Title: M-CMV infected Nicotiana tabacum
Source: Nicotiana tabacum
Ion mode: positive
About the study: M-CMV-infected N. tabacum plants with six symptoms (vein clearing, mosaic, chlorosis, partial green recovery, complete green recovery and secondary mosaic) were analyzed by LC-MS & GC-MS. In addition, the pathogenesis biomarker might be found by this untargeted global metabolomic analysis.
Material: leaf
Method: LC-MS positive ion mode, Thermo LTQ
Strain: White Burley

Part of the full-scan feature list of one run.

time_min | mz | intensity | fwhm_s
6.06 | 894.9 | 1.9e4 | 4
6.06 | 892.9 | 1.5e4 | 4
6.06 | 870.8 | 1.4e4 | 3
6.06 | 643.4 | 1.3e4 | 2
6.06 | 972.9 | 1.3e4 | 6
6.06 | 843.8 | 1.2e4 | 6
6.07 | 862.9 | 2.6e4 | 3
6.07 | 892.6 | 2.0e4 | 5
6.08 | 851.8 | 3.0e4 | 4
6.08 | 672.9 | 2.9e4 | 6
6.08 | 652.6 | 2.9e4 | 7
6.08 | 854.8 | 2.4e4 | 11
6.08 | 336.6 | 2.3e4 | 2
6.08 | 850.9 | 2.2e4 | 4
6.08 | 853.9 | 2.0e4 | 6
6.08 | 722.9 | 1.6e4 | 4
6.08 | 217.1 | 1.4e4 | 3
6.08 | 730.0 | 1.3e4 | 2
6.08 | 899.9 | 1.2e4 | 4
6.09 | 931.9 | 3.2e4 | 2
6.09 | 881.6 | 2.9e4 | 5
6.09 | 593.6 | 2.9e4 | 2
6.09 | 928.7 | 2.5e4 | 6
6.09 | 901.9 | 2.5e4 | 3
6.09 | 952.8 | 2.2e4 | 3
6.09 | 909.2 | 1.9e4 | 6
6.09 | 951.7 | 1.7e4 | 6
6.09 | 939.1 | 1.6e4 | 3
6.09 | 842.8 | 1.4e4 | 5
6.09 | 462.4 | 1.4e4 | 2
6.09 | 997.6 | 1.3e4 | 3
6.09 | 104.1 | 1.3e4 | 6
6.09 | 266.2 | 1.2e4 | 5
6.09 | 913.5 | 4.5e4 | 9
6.09 | 885.9 | 3.3e4 | 4
6.09 | 935.9 | 3.1e4 | 4
6.09 | 834.8 | 1.8e4 | 7
6.09 | 858.8 | 1.3e4 | 6
6.09 | 969.9 | 1.3e4 | 3
6.09 | 287.3 | 1.2e4 | 2
6.11 | 454.2 | 3.1e4 | 2
6.11 | 765.9 | 1.9e4 | 3
6.11 | 689.5 | 1.9e4 | 4
6.11 | 440.3 | 1.6e4 | 3
6.11 | 265.2 | 1.5e4 | 3
6.11 | 688.4 | 1.5e4 | 7
6.11 | 923.8 | 1.4e4 | 11
6.12 | 409.1 | 3.7e4 | 2
6.12 | 821.7 | 2.0e4 | 2
6.12 | 798.6 | 1.6e4 | 3
6.12 | 713.8 | 4.5e4 | 3
6.12 | 426.3 | 2.7e4 | 3
6.12 | 433.5 | 1.9e4 | 3
6.12 | 716.8 | 1.6e4 | 3
6.13 | 836.0 | 2.9e4 | 3
6.13 | 696.5 | 2.7e4 | 3
6.13 | 695.0 | 2.3e4 | 2
6.14 | 736.9 | 5.6e4 | 4
6.14 | 951.9 | 1.7e4 | 8
6.14 | 794.7 | 1.4e4 | 10
6.14 | 669.6 | 1.3e4 | 12
6.14 | 959.0 | 1.3e4 | 5
6.14 | 612.3 | 5.8e4 | 3
6.14 | 721.9 | 3.0e4 | 10
6.14 | 369.6 | 2.9e4 | 12
6.14 | 864.6 | 2.6e4 | 9
6.14 | 614.3 | 2.4e4 | 3
6.14 | 915.7 | 1.8e4 | 11
6.14 | 632.8 | 1.6e4 | 11
6.14 | 918.2 | 1.6e4 | 4
6.14 | 969.9 | 1.3e4 | 4
6.15 | 906.2 | 6.6e4 | 3
6.15 | 908.2 | 4.0e4 | 9
6.15 | 589.6 | 3.7e4 | 2
6.15 | 919.0 | 2.1e4 | 8
6.15 | 736.1 | 2.0e4 | 3
6.15 | 301.3 | 1.9e4 | 19
6.15 | 706.4 | 1.7e4 | 4
6.15 | 891.4 | 1.7e4 | 3
6.15 | 962.3 | 1.7e4 | 5
6.15 | 822.7 | 1.4e4 | 9
6.15 | 858.6 | 1.3e4 | 11
6.15 | 704.5 | 1.3e4 | 10
6.15 | 680.1 | 1.3e4 | 7
6.15 | 712.9 | 1.2e4 | 3
6.16 | 982.3 | 4.1e4 | 5
6.16 | 672.4 | 3.3e4 | 3
6.16 | 936.3 | 2.4e4 | 4
6.16 | 670.3 | 2.1e4 | 3
6.16 | 961.4 | 1.6e4 | 6
6.16 | 730.2 | 1.5e4 | 3
6.16 | 939.7 | 1.4e4 | 3
6.17 | 884.3 | 2.8e4 | 10
6.17 | 640.4 | 2.6e4 | 5
6.17 | 546.4 | 1.4e4 | 2
6.17 | 987.8 | 4.3e4 | 3
6.17 | 910.1 | 3.7e4 | 6
6.17 | 882.9 | 3.5e4 | 8
6.17 | 698.7 | 2.3e4 | 4
6.17 | 889.9 | 2.1e4 | 4
6.18 | 907.3 | 4.3e4 | 6
6.18 | 705.9 | 3.6e4 | 12
6.18 | 863.6 | 3.5e4 | 12
6.18 | 955.7 | 3.3e4 | 9
6.18 | 861.7 | 3.1e4 | 9
6.18 | 983.3 | 2.8e4 | 9
6.18 | 909.2 | 2.7e4 | 5
6.18 | 859.7 | 2.2e4 | 5
6.18 | 894.6 | 2.2e4 | 9
6.18 | 954.0 | 2.1e4 | 5
6.18 | 683.6 | 1.9e4 | 8
6.18 | 836.6 | 1.8e4 | 8
6.18 | 688.6 | 1.7e4 | 5
6.18 | 948.7 | 1.4e4 | 9
6.19 | 885.8 | 4.4e4 | 5
6.19 | 881.0 | 4.4e4 | 11
6.19 | 960.8 | 1.7e4 | 7
6.19 | 628.4 | 1.5e4 | 10
6.20 | 883.4 | 2.8e4 | 2
6.20 | 935.9 | 2.8e4 | 10
6.20 | 633.8 | 2.0e4 | 5
6.20 | 722.7 | 1.9e4 | 9
6.20 | 961.8 | 1.9e4 | 4
6.20 | 997.8 | 1.6e4 | 3
6.20 | 973.7 | 1.3e4 | 9
6.20 | 812.0 | 1.3e4 | 5
6.20 | 942.0 | 1.2e4 | 7
6.20 | 971.6 | 1.2e4 | 13
6.20 | 671.4 | 5.6e4 | 10
6.20 | 905.8 | 5.1e4 | 7
6.20 | 981.2 | 3.4e4 | 9
6.20 | 860.6 | 2.6e4 | 10
6.20 | 893.6 | 2.2e4 | 9
6.20 | 644.9 | 2.0e4 | 9
6.20 | 791.9 | 1.4e4 | 6
6.22 | 929.5 | 4.3e4 | 4
6.22 | 827.8 | 4.0e4 | 7
6.22 | 624.6 | 3.3e4 | 6
6.22 | 914.6 | 3.2e4 | 10
6.22 | 670.7 | 3.2e4 | 5
6.22 | 865.0 | 2.8e4 | 4
6.22 | 917.9 | 2.1e4 | 9
6.22 | 695.5 | 1.6e4 | 11
6.22 | 959.7 | 1.5e4 | 7
6.22 | 669.6 | 1.4e4 | 3
6.22 | 673.5 | 1.3e4 | 4
6.22 | 897.9 | 1.2e4 | 4
6.23 | 925.8 | 5.2e4 | 3
6.23 | 839.8 | 3.5e4 | 6
6.23 | 854.9 | 3.3e4 | 10
6.23 | 626.4 | 2.8e4 | 3
6.23 | 842.7 | 2.3e4 | 7
6.23 | 409.3 | 1.9e4 | 2
6.23 | 962.8 | 1.6e4 | 6
6.23 | 970.5 | 1.5e4 | 10
6.23 | 939.8 | 1.4e4 | 10
6.23 | 370.6 | 1.3e4 | 7
6.23 | 643.6 | 1.2e4 | 4
6.23 | 462.3 | 1.2e4 | 3
6.23 | 714.7 | 1.2e4 | 4
6.23 | 945.0 | 1.2e4 | 4
6.23 | 646.7 | 1.2e4 | 6
6.23 | 882.0 | 5.6e4 | 11
6.23 | 876.8 | 3.2e4 | 10
6.23 | 841.8 | 2.6e4 | 10
6.23 | 599.7 | 2.5e4 | 4
6.23 | 908.9 | 2.4e4 | 5
6.23 | 866.9 | 2.4e4 | 5
6.23 | 890.9 | 2.3e4 | 8
6.23 | 953.6 | 2.2e4 | 7
6.23 | 920.0 | 1.7e4 | 7
6.23 | 850.7 | 1.7e4 | 11
6.23 | 705.0 | 1.6e4 | 5
6.23 | 875.7 | 1.6e4 | 8
6.23 | 784.4 | 1.4e4 | 6
6.23 | 668.5 | 1.3e4 | 5
6.24 | 742.4 | 5.0e4 | 3
6.24 | 880.0 | 5.0e4 | 11
6.24 | 903.9 | 4.8e4 | 11
6.24 | 747.8 | 3.6e4 | 3
6.24 | 856.7 | 2.4e4 | 6
6.24 | 890.5 | 2.2e4 | 8
6.24 | 706.5 | 2.1e4 | 4
6.24 | 705.6 | 2.0e4 | 11
6.24 | 730.5 | 2.0e4 | 5
6.24 | 610.4 | 2.0e4 | 6
6.24 | 845.6 | 1.9e4 | 5
6.24 | 674.5 | 1.8e4 | 2
6.24 | 923.1 | 1.7e4 | 3
6.24 | 958.5 | 1.6e4 | 7
6.24 | 645.9 | 1.5e4 | 9
6.24 | 963.4 | 1.5e4 | 7
6.24 | 429.5 | 1.4e4 | 3
6.24 | 789.8 | 1.3e4 | 7
6.24 | 833.7 | 1.2e4 | 5
6.25 | 930.6 | 5.3e4 | 9
6.25 | 862.6 | 5.2e4 | 7
6.25 | 980.1 | 3.8e4 | 9
6.25 | 892.7 | 2.3e4 | 10
6.25 | 851.8 | 2.0e4 | 10
